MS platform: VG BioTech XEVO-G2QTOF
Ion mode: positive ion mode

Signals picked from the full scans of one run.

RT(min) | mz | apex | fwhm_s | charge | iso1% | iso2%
0.93 | 286.092 | 3.2e2 | 1 | - | - | -
0.93 | 458.188 | 7.3e2 | 1 | - | - | -
0.94 | 109.029 | 6.7e2 | 3 | - | - | -
0.94 | 120.068 | 4.5e2 | 0 | - | - | -
0.94 | 426.048 | 3.5e2 | 1 | - | - | -
0.94 | 109.027 | 6.9e2 | 2 | - | - | -
0.94 | 294.003 | 6.3e2 | 2 | - | - | -
0.94 | 204.088 | 5.2e2 | 2 | - | - | -
0.94 | 231.028 | 4.1e2 | 1 | - | - | -
0.94 | 544.131 | 3.7e2 | 2 | - | - | -
0.94 | 783.214 | 3.5e2 | 2 | - | - | -
0.94 | 414.048 | 6.3e2 | 1 | - | - | -
0.94 | 247.056 | 5.7e2 | 2 | - | - | -
0.94 | 174.040 | 5.0e2 | 2 | - | - | -
0.94 | 525.170 | 3.0e2 | 0 | - | - | -
0.94 | 228.051 | 7.2e2 | 2 | - | - | -
0.94 | 433.019 | 4.3e2 | 3 | - | - | -
0.94 | 289.059 | 2.9e2 | 1 | - | - | -
0.94 | 189.039 | 6.6e2 | 3 | - | - | -
0.94 | 384.082 | 6.5e2 | 3 | - | - | -
0.94 | 433.025 | 4.4e2 | 1 | - | - | -
0.94 | 187.113 | 3.4e2 | 1 | - | - | -
0.94 | 429.935 | 3.0e2 | 2 | - | - | -
0.95 | 836.131 | 6.7e2 | 2 | - | - | -
0.95 | 225.016 | 6.1e2 | 3 | - | - | -
0.95 | 113.023 | 4.9e2 | 3 | - | - | -
0.95 | 712.700 | 4.5e2 | 2 | 2 | 51 | -
0.95 | 525.163 | 4.3e2 | 1 | - | - | -
0.95 | 143.033 | 4.1e2 | 1 | - | - | -
0.95 | 128.044 | 3.6e2 | 1 | - | - | -
0.95 | 133.143 | 3.2e2 | 3 | - | - | -
0.95 | 276.997 | 4.1e2 | 1 | - | - | -
0.95 | 456.052 | 3.3e2 | 1 | - | - | -
0.95 | 131.034 | 3.1e2 | 2 | - | - | -
0.95 | 482.103 | 2.9e2 | 1 | - | - | -
0.95 | 783.224 | 5.3e2 | 1 | - | - | -
0.95 | 441.097 | 5.0e2 | 1 | - | - | -
0.95 | 544.144 | 4.2e2 | 1 | - | - | -
0.95 | 740.164 | 3.2e2 | 1 | - | - | -
0.95 | 289.092 | 7.2e2 | 3 | - | - | -
0.95 | 99.044 | 5.8e2 | 3 | - | - | -
0.95 | 95.049 | 5.8e2 | 2 | - | - | -
0.95 | 175.023 | 4.5e2 | 1 | - | - | -
0.95 | 525.668 | 3.0e2 | 2 | - | - | -
0.95 | 231.026 | 4.4e2 | 1 | - | - | -
0.95 | 712.708 | 3.9e2 | 1 | 2 | 59 | -
0.95 | 370.588 | 3.5e2 | 2 | - | - | -
0.96 | 476.161 | 7.6e2 | 1 | - | - | -
0.96 | 115.039 | 6.8e2 | 4 | - | - | -
0.96 | 310.087 | 6.0e2 | 0 | - | - | -
0.96 | 149.067 | 4.1e2 | 2 | - | - | -
0.96 | 310.103 | 3.9e2 | 0 | - | - | -
0.96 | 836.148 | 3.0e2 | 2 | - | - | -
0.96 | 361.131 | 2.9e2 | 1 | - | - | -
0.96 | 397.040 | 7.7e2 | 1 | - | - | -
0.96 | 173.099 | 4.4e2 | 3 | - | - | -
0.96 | 146.053 | 2.9e2 | 2 | - | - | -
0.96 | 516.198 | 2.9e2 | 1 | - | - | -
0.96 | 231.102 | 2.9e2 | 2 | - | - | -
0.96 | 279.048 | 7.9e2 | 2 | - | - | -
0.96 | 335.075 | 6.7e2 | 2 | - | - | -
0.96 | 723.201 | 5.5e2 | 2 | - | - | -
0.96 | 150.077 | 4.0e2 | 1 | - | - | -
0.96 | 204.124 | 3.9e2 | 3 | - | - | -
0.96 | 486.026 | 3.3e2 | 1 | - | - | -
0.96 | 158.119 | 2.9e2 | 2 | - | - | -
0.96 | 348.070 | 7.2e2 | 3 | - | - | -
0.96 | 788.145 | 4.1e2 | 1 | - | - | -
0.96 | 838.137 | 3.9e2 | 2 | 1 | 56 | -
0.96 | 205.949 | 3.1e2 | 2 | - | - | -
0.96 | 157.013 | 7.3e2 | 2 | - | - | -
0.96 | 277.935 | 5.3e2 | 1 | - | - | -
0.96 | 116.036 | 3.7e2 | 1 | - | - | -
0.96 | 128.041 | 4.9e2 | 3 | - | - | -
0.96 | 289.058 | 4.4e2 | 1 | - | - | -
0.96 | 219.967 | 4.0e2 | 1 | - | - | -
0.96 | 324.013 | 3.9e2 | 2 | - | - | -
0.96 | 159.078 | 3.1e2 | 1 | - | - | -
0.96 | 650.216 | 2.9e2 | 1 | - | - | -
0.97 | 190.108 | 8.0e2 | 4 | - | - | -
0.97 | 558.090 | 5.6e2 | 1 | - | - | -
0.97 | 837.113 | 4.9e2 | 1 | - | - | -
0.97 | 368.009 | 4.7e2 | 1 | - | - | -
0.97 | 166.087 | 4.4e2 | 1 | - | - | -
0.97 | 664.114 | 3.2e2 | 2 | - | - | -
0.97 | 101.023 | 3.1e2 | 3 | - | - | -
0.97 | 410.014 | 7.0e2 | 3 | - | - | -
0.97 | 465.209 | 6.6e2 | 1 | - | - | -
0.97 | 136.061 | 4.1e2 | 1 | - | - | -
0.97 | 441.098 | 3.6e2 | 1 | - | - | -
0.97 | 157.028 | 3.2e2 | 1 | - | - | -
0.97 | 143.036 | 3.2e2 | 2 | - | - | -
0.97 | 204.086 | 2.9e2 | 4 | - | - | -
0.97 | 102.092 | 2.9e2 | 3 | - | - | -
0.97 | 307.083 | 7.7e2 | 1 | - | - | -
0.97 | 163.059 | 5.7e2 | 2 | - | - | -
0.97 | 381.018 | 3.4e2 | 1 | - | - | -
0.97 | 370.581 | 3.0e2 | 1 | - | - | -
0.97 | 354.109 | 6.3e2 | 3 | - | - | -
0.97 | 233.983 | 4.4e2 | 1 | - | - | -
0.97 | 240.108 | 3.2e2 | 1 | - | - | -
0.97 | 321.960 | 7.9e2 | 1 | - | - | -
0.97 | 175.023 | 4.3e2 | 1 | - | - | -
0.97 | 205.957 | 3.8e2 | 1 | - | - | -
0.97 | 572.068 | 3.6e2 | 3 | - | - | -
0.98 | 531.065 | 6.6e2 | 3 | - | - | -
0.98 | 230.989 | 5.5e2 | 2 | - | - | -
0.98 | 307.080 | 4.6e2 | 1 | - | - | -
0.98 | 531.072 | 7.7e2 | 1 | - | - | -
0.98 | 335.073 | 3.8e2 | 2 | - | - | -
0.98 | 172.980 | 2.9e2 | 1 | - | - | -
0.98 | 368.004 | 6.4e2 | 1 | - | - | -
0.98 | 157.011 | 4.4e2 | 1 | - | - | -
0.98 | 190.104 | 4.4e2 | 1 | - | - | -
0.98 | 246.062 | 3.4e2 | 1 | - | - | -
0.98 | 324.018 | 3.2e2 | 2 | - | - | -
0.98 | 157.024 | 7.7e2 | 1 | - | - | -
0.98 | 97.029 | 4.2e2 | 3 | - | - | -
0.98 | 181.047 | 3.2e2 | 2 | - | - | -
0.99 | 256.130 | 3.3e2 | 2 | - | - | -
0.99 | 325.112 | 4.3e2 | 1 | - | - | -
0.99 | 220.118 | 3.6e2 | 2 | - | - | -
0.99 | 189.043 | 4.5e2 | 1 | - | - | -
0.99 | 180.050 | 4.3e2 | 3 | - | - | -
0.99 | 356.158 | 3.4e2 | 1 | - | - | -
0.99 | 119.088 | 3.3e2 | 2 | - | - | -
0.99 | 346.048 | 7.5e2 | 3 | 1 | 19 | -
0.99 | 143.032 | 3.8e2 | 1 | - | - | -
0.99 | 219.965 | 3.8e2 | 1 | - | - | -
0.99 | 175.027 | 2.9e2 | 1 | - | - | -
1.00 | 147.077 | 6.3e2 | 1 | - | - | -
1.00 | 531.056 | 5.0e2 | 1 | - | - | -
1.00 | 229.974 | 4.2e2 | 3 | - | - | -
1.00 | 128.105 | 3.5e2 | 1 | - | - | -
1.00 | 463.063 | 5.7e2 | 3 | - | - | -
1.00 | 229.976 | 5.3e2 | 1 | - | - | -
1.00 | 231.966 | 5.2e2 | 1 | - | - | -
1.00 | 405.010 | 5.1e2 | 7 | - | - | -
1.00 | 115.041 | 3.2e2 | 1 | - | - | -
1.00 | 230.984 | 3.7e2 | 1 | - | - | -
1.00 | 291.019 | 8.0e2 | 5 | - | - | -
1.00 | 363.970 | 4.2e2 | 3 | - | - | -
1.00 | 465.201 | 3.7e2 | 1 | - | - | -
1.01 | 219.966 | 3.8e2 | 1 | - | - | -
1.01 | 460.208 | 4.7e2 | 1 | - | - | -
1.01 | 160.096 | 3.4e2 | 1 | - | - | -
1.01 | 531.075 | 5.4e2 | 0 | - | - | -
1.01 | 147.075 | 5.3e2 | 1 | - | - | -
1.01 | 189.036 | 3.1e2 | 1 | - | - | -
1.01 | 324.019 | 3.1e2 | 2 | - | - | -
1.01 | 346.053 | 4.5e2 | 2 | - | - | -
1.01 | 286.927 | 3.6e2 | 1 | - | - | -
1.01 | 230.990 | 6.9e2 | 3 | - | - | -
1.01 | 141.959 | 3.9e2 | 2 | - | - | -
1.02 | 286.917 | 3.6e2 | 2 | - | - | -
1.02 | 306.000 | 3.0e2 | 1 | - | - | -
1.02 | 163.061 | 3.4e2 | 1 | - | - | -
1.02 | 190.111 | 3.1e2 | 2 | - | - | -
1.03 | 162.021 | 4.6e2 | 2 | - | - | -
1.03 | 383.085 | 6.4e2 | 1 | - | - | -
1.03 | 495.022 | 4.8e2 | 1 | - | - | -
1.03 | 286.924 | 3.5e2 | 1 | - | - | -
1.03 | 124.042 | 3.6e2 | 1 | - | - | -
1.04 | 368.007 | 3.2e2 | 2 | - | - | -
1.04 | 275.988 | 6.0e2 | 3 | - | - | -
1.04 | 128.951 | 3.1e2 | 3 | - | - | -
1.04 | 145.052 | 3.5e2 | 1 | - | - | -
1.04 | 230.996 | 3.4e2 | 1 | - | - | -
1.04 | 143.035 | 3.3e2 | 1 | - | - | -
1.05 | 396.040 | 5.4e2 | 1 | 1 | 31 | -
1.05 | 495.011 | 5.1e2 | 2 | - | - | -
1.05 | 277.029 | 4.3e2 | 2 | - | - | -
1.05 | 388.984 | 3.2e2 | 2 | - | - | -
1.05 | 162.018 | 3.1e2 | 2 | - | - | -
1.05 | 285.917 | 3.0e2 | 2 | - | - | -
1.08 | 159.947 | 2.9e2 | 2 | - | - | -
1.08 | 143.032 | 3.4e2 | 2 | - | - | -
1.08 | 175.025 | 4.8e2 | 3 | - | - | -
1.08 | 259.960 | 3.0e2 | 3 | - | - | -
1.08 | 231.966 | 6.3e2 | 4 | - | - | -
1.08 | 127.037 | 3.4e2 | 2 | - | - | -
1.09 | 202.949 | 4.4e2 | 3 | - | - | -
1.09 | 278.975 | 5.9e2 | 4 | - | - | -
1.09 | 177.955 | 3.8e2 | 4 | - | - | -
1.09 | 275.969 | 3.2e2 | 1 | - | - | -
1.09 | 159.947 | 3.1e2 | 2 | - | - | -
1.09 | 101.023 | 3.0e2 | 2 | - | - | -
1.09 | 324.968 | 3.3e2 | 1 | - | - | -
1.10 | 231.967 | 6.2e2 | 3 | - | - | -
1.10 | 291.020 | 4.4e2 | 1 | - | - | -
1.10 | 323.971 | 3.1e2 | 2 | - | - | -
1.10 | 89.023 | 6.6e2 | 5 | - | - | -
1.10 | 159.943 | 4.6e2 | 1 | - | - | -
1.10 | 309.087 | 4.2e2 | 1 | - | - | -
1.10 | 277.031 | 4.7e2 | 1 | - | - | -
1.11 | 229.974 | 5.9e2 | 4 | - | - | -
1.11 | 291.017 | 5.4e2 | 1 | - | - | -
1.11 | 278.971 | 3.4e2 | 1 | - | - | -
1.11 | 162.021 | 3.3e2 | 3 | - | - | -
1.11 | 133.031 | 2.9e2 | 2 | - | - | -
1.12 | 310.092 | 4.2e2 | 1 | - | - | -
1.12 | 95.015 | 4.0e2 | 0 | - | - | -
1.12 | 336.976 | 2.9e2 | 1 | - | - | -
1.12 | 291.021 | 4.4e2 | 2 | - | - | -
1.12 | 278.976 | 4.0e2 | 1 | - | - | -
1.12 | 113.961 | 3.5e2 | 1 | - | - | -
1.13 | 189.042 | 4.2e2 | 1 | - | - | -
1.13 | 363.975 | 3.4e2 | 2 | - | - | -
1.13 | 190.108 | 2.9e2 | 1 | - | - | -
1.13 | 310.089 | 4.5e2 | 1 | - | - | -
1.13 | 159.946 | 3.2e2 | 1 | - | - | -
1.13 | 229.972 | 4.6e2 | 2 | - | - | -
1.13 | 113.964 | 4.2e2 | 2 | - | - | -
1.13 | 286.917 | 2.9e2 | 2 | - | - | -
1.13 | 309.103 | 3.5e2 | 1 | - | - | -
1.14 | 130.051 | 6.6e2 | 1 | - | - | -
1.14 | 336.982 | 3.5e2 | 3 | - | - | -
1.14 | 206.959 | 3.2e2 | 2 | - | - | -
1.14 | 310.095 | 3.1e2 | 1 | - | - | -
1.14 | 113.025 | 3.4e2 | 1 | - | - | -
1.14 | 202.952 | 3.3e2 | 1 | - | - | -
1.14 | 150.060 | 4.4e2 | 1 | - | - | -
1.14 | 277.935 | 7.3e2 | 2 | - | - | -
1.15 | 143.035 | 3.3e2 | 0 | - | - | -
1.15 | 189.038 | 4.1e2 | 2 | - | - | -
1.15 | 263.959 | 6.3e2 | 1 | - | - | -
1.15 | 394.985 | 3.9e2 | 1 | - | - | -
1.15 | 150.058 | 6.3e2 | 5 | - | - | -
1.15 | 310.085 | 3.5e2 | 2 | - | - | -
1.16 | 113.964 | 3.3e2 | 3 | - | - | -
1.16 | 233.060 | 3.3e2 | 2 | - | - | -
1.16 | 407.036 | 4.3e2 | 1 | - | - | -
1.16 | 287.987 | 3.3e2 | 1 | - | - | -
1.17 | 440.979 | 3.0e2 | 1 | - | - | -
1.17 | 131.033 | 4.0e2 | 1 | - | - | -
1.17 | 158.961 | 3.7e2 | 5 | - | - | -
1.17 | 98.987 | 3.0e2 | 1 | - | - | -
1.17 | 377.983 | 3.0e2 | 2 | - | - | -
1.17 | 263.013 | 3.8e2 | 1 | - | - | -
1.18 | 202.953 | 6.3e2 | 1 | - | - | -
1.18 | 291.955 | 4.1e2 | 1 | - | - | -
1.18 | 246.954 | 3.0e2 | 2 | - | - | -
1.18 | 421.978 | 4.6e2 | 4 | - | - | -
1.19 | 380.972 | 4.2e2 | 1 | - | - | -
1.19 | 193.035 | 4.4e2 | 1 | - | - | -
1.19 | 189.040 | 3.1e2 | 1 | - | - | -
1.19 | 119.089 | 3.0e2 | 1 | - | - | -
1.19 | 287.983 | 3.9e2 | 2 | - | - | -
1.20 | 128.950 | 3.6e2 | 1 | - | - | -
1.20 | 136.062 | 3.4e2 | 0 | - | - | -
1.20 | 193.038 | 2.9e2 | 1 | - | - | -
1.20 | 98.985 | 2.9e2 | 1 | - | - | -
1.20 | 72.081 | 6.8e2 | 3 | - | - | -
1.20 | 179.045 | 4.5e2 | 1 | - | - | -
1.20 | 439.983 | 6.7e2 | 2 | - | - | -
1.20 | 264.964 | 4.1e2 | 1 | - | - | -
1.21 | 440.984 | 4.6e2 | 3 | - | - | -
1.21 | 141.958 | 7.1e2 | 5 | - | - | -
1.21 | 291.947 | 3.9e2 | 1 | - | - | -
1.21 | 420.972 | 3.1e2 | 1 | - | - | -
1.21 | 335.976 | 7.3e2 | 2 | - | - | -
1.21 | 158.019 | 4.0e2 | 2 | - | - | -
1.21 | 187.982 | 2.9e2 | 1 | - | - | -
1.21 | 128.071 | 6.0e2 | 3 | - | - | -
1.22 | 395.984 | 3.4e2 | 1 | - | - | -
1.22 | 68.996 | 3.7e2 | 1 | - | - | -
1.22 | 124.039 | 5.9e2 | 3 | - | - | -
1.22 | 287.982 | 4.4e2 | 2 | - | - | -
1.22 | 256.081 | 2.9e2 | 2 | - | - | -
1.22 | 335.979 | 7.1e2 | 1 | 1 | 16 | -
1.22 | 193.034 | 4.0e2 | 3 | - | - | -
1.23 | 440.977 | 4.2e2 | 1 | - | - | -
1.23 | 158.963 | 4.9e2 | 2 | - | - | -
1.23 | 140.006 | 7.0e2 | 3 | - | - | -
1.23 | 215.017 | 6.7e2 | 4 | - | - | -
1.23 | 435.977 | 3.4e2 | 2 | - | - | -
1.23 | 391.987 | 6.0e2 | 3 | - | - | -
1.23 | 212.007 | 3.9e2 | 2 | - | - | -
1.23 | 158.014 | 2.9e2 | 1 | - | - | -
1.24 | 407.031 | 6.8e2 | 3 | 1 | 24 | -
1.24 | 409.023 | 3.5e2 | 3 | - | - | -
1.24 | 420.965 | 3.4e2 | 1 | - | - | -
1.24 | 264.960 | 3.8e2 | 2 | - | - | -
1.24 | 439.980 | 5.6e2 | 1 | - | - | -
1.25 | 309.098 | 4.0e2 | 1 | - | - | -
1.25 | 158.016 | 3.6e2 | 2 | - | - | -
1.25 | 186.112 | 7.9e2 | 3 | - | - | -
1.25 | 134.045 | 3.0e2 | 2 | - | - | -
1.25 | 336.945 | 3.0e2 | 1 | - | - | -
1.25 | 391.978 | 3.9e2 | 1 | - | - | -
1.25 | 130.051 | 3.4e2 | 2 | - | - | -
1.25 | 263.015 | 2.9e2 | 1 | - | - | -
1.26 | 174.073 | 3.3e2 | 1 | - | - | -
1.26 | 309.093 | 4.3e2 | 1 | - | - | -
1.26 | 140.002 | 4.1e2 | 1 | - | - | -
1.27 | 439.985 | 3.6e2 | 2 | - | - | -
1.27 | 215.014 | 6.9e2 | 1 | 1 | 16 | -
1.27 | 202.955 | 3.5e2 | 2 | - | - | -
1.27 | 391.987 | 3.2e2 | 1 | - | - | -
1.27 | 309.087 | 3.3e2 | 1 | - | - | -
1.28 | 291.950 | 4.3e2 | 2 | - | - | -
1.28 | 391.983 | 3.8e2 | 1 | - | - | -
1.28 | 215.017 | 6.5e2 | 1 | - | - | -
1.28 | 158.962 | 4.4e2 | 2 | - | - | -
1.28 | 277.031 | 3.8e2 | 3 | - | - | -
1.29 | 166.087 | 3.4e2 | 1 | - | - | -
1.29 | 291.955 | 4.7e2 | 1 | - | - | -
1.29 | 439.978 | 3.6e2 | 3 | - | - | -
1.29 | 128.106 | 6.7e2 | 2 | 1 | 16 | -
1.29 | 128.950 | 3.3e2 | 1 | - | - | -
1.29 | 148.061 | 4.9e2 | 2 | - | - | -
1.30 | 202.952 | 5.2e2 | 1 | - | - | -
1.30 | 407.031 | 4.2e2 | 3 | - | - | -
1.30 | 166.086 | 4.1e2 | 1 | - | - | -
1.30 | 202.956 | 3.9e2 | 1 | - | - | -
1.30 | 189.040 | 3.5e2 | 1 | - | - | -
1.31 | 158.961 | 4.6e2 | 2 | - | - | -
1.31 | 287.982 | 3.2e2 | 1 | - | - | -
1.32 | 348.070 | 3.9e2 | 2 | - | - | -
1.32 | 172.095 | 3.4e2 | 1 | - | - | -
1.32 | 202.950 | 3.8e2 | 1 | - | - | -
1.32 | 142.123 | 6.6e2 | 3 | - | - | -
1.32 | 140.006 | 4.1e2 | 2 | - | - | -
1.32 | 158.959 | 3.9e2 | 2 | - | - | -
1.32 | 277.032 | 3.3e2 | 3 | - | - | -
1.33 | 128.949 | 3.0e2 | 1 | - | - | -
1.33 | 158.018 | 3.4e2 | 2 | - | - | -
1.33 | 130.024 | 3.7e2 | 0 | - | - | -
1.33 | 130.966 | 3.4e2 | 3 | - | - | -
1.34 | 212.010 | 3.0e2 | 2 | - | - | -
1.34 | 407.035 | 6.2e2 | 3 | - | - | -
1.35 | 158.962 | 5.8e2 | 3 | - | - | -
1.35 | 407.027 | 4.9e2 | 1 | - | - | -
1.35 | 130.968 | 3.3e2 | 1 | - | - | -
1.35 | 193.034 | 3.6e2 | 1 | - | - | -
1.35 | 291.066 | 3.3e2 | 1 | - | - | -
1.35 | 287.978 | 3.1e2 | 1 | - | - | -
1.36 | 335.937 | 7.3e2 | 1 | - | - | -
1.37 | 291.952 | 5.5e2 | 4 | - | - | -
1.37 | 202.951 | 4.6e2 | 1 | - | - | -
1.37 | 202.955 | 4.8e2 | 2 | - | - | -
1.37 | 242.983 | 3.3e2 | 1 | - | - | -
1.38 | 394.987 | 8.1e2 | 4 | - | - | -
1.38 | 311.094 | 5.4e2 | 1 | - | - | -
1.38 | 180.052 | 5.0e2 | 3 | - | - | -
1.38 | 140.007 | 4.5e2 | 2 | - | - | -
1.38 | 148.062 | 3.7e2 | 3 | - | - | -
1.38 | 212.008 | 3.1e2 | 1 | - | - | -
1.39 | 290.084 | 3.4e2 | 3 | - | - | -
1.39 | 150.061 | 3.5e2 | 2 | - | - | -
1.39 | 391.986 | 4.8e2 | 2 | - | - | -
1.39 | 291.066 | 3.5e2 | 2 | - | - | -
1.40 | 181.050 | 3.3e2 | 1 | - | - | -
1.40 | 148.059 | 3.1e2 | 1 | - | - | -
1.40 | 395.986 | 3.0e2 | 4 | - | - | -
1.40 | 68.998 | 3.2e2 | 1 | - | - | -
1.40 | 407.040 | 3.7e2 | 1 | - | - | -
1.40 | 291.955 | 3.9e2 | 2 | - | - | -
1.40 | 394.983 | 6.8e2 | 1 | - | - | -
1.40 | 509.040 | 3.7e2 | 2 | - | - | -
1.40 | 251.070 | 3.4e2 | 3 | - | - | -
1.41 | 158.018 | 3.5e2 | 3 | - | - | -
1.41 | 291.063 | 3.2e2 | 1 | - | - | -
1.41 | 141.959 | 5.3e2 | 6 | - | - | -
1.41 | 440.985 | 3.1e2 | 1 | - | - | -
1.41 | 287.982 | 3.8e2 | 3 | - | - | -
1.41 | 181.046 | 3.4e2 | 2 | - | - | -
1.41 | 465.201 | 4.6e2 | 1 | - | - | -
1.42 | 198.151 | 2.9e2 | 2 | - | - | -
1.42 | 440.977 | 4.2e2 | 1 | - | - | -
1.42 | 193.034 | 4.1e2 | 2 | - | - | -
1.43 | 407.030 | 6.3e2 | 2 | - | - | -
1.43 | 465.210 | 4.3e2 | 4 | - | - | -
1.43 | 287.983 | 3.4e2 | 1 | - | - | -
1.43 | 391.981 | 4.8e2 | 2 | - | - | -
1.44 | 409.023 | 3.0e2 | 1 | - | - | -
1.44 | 435.972 | 3.5e2 | 1 | - | - | -
1.44 | 439.974 | 3.3e2 | 1 | - | - | -
1.44 | 180.051 | 3.0e2 | 1 | - | - | -
1.45 | 198.147 | 5.2e2 | 1 | - | - | -
1.45 | 439.986 | 4.2e2 | 2 | - | - | -
1.45 | 158.960 | 4.0e2 | 1 | - | - | -
1.45 | 172.010 | 3.6e2 | 1 | - | - | -
1.45 | 137.059 | 3.2e2 | 3 | - | - | -
1.45 | 407.030 | 7.2e2 | 2 | - | - | -
1.46 | 682.920 | 3.6e2 | 1 | - | - | -
1.46 | 287.982 | 3.3e2 | 1 | - | - | -
1.46 | 391.987 | 5.8e2 | 0 | - | - | -
1.46 | 162.023 | 4.8e2 | 2 | - | - | -
1.46 | 347.979 | 4.5e2 | 4 | - | - | -
1.46 | 683.926 | 3.1e2 | 1 | - | - | -
1.47 | 409.016 | 3.1e2 | 1 | - | - | -
1.47 | 682.908 | 4.6e2 | 1 | - | - | -
1.47 | 395.983 | 2.9e2 | 1 | - | - | -
1.47 | 391.993 | 5.3e2 | 1 | - | - | -
1.48 | 308.023 | 2.9e2 | 1 | - | - | -
1.48 | 439.975 | 5.1e2 | 2 | - | - | -
1.48 | 442.979 | 2.9e2 | 3 | - | - | -
1.49 | 158.017 | 5.2e2 | 4 | - | - | -
1.49 | 144.104 | 2.9e2 | 0 | - | - | -
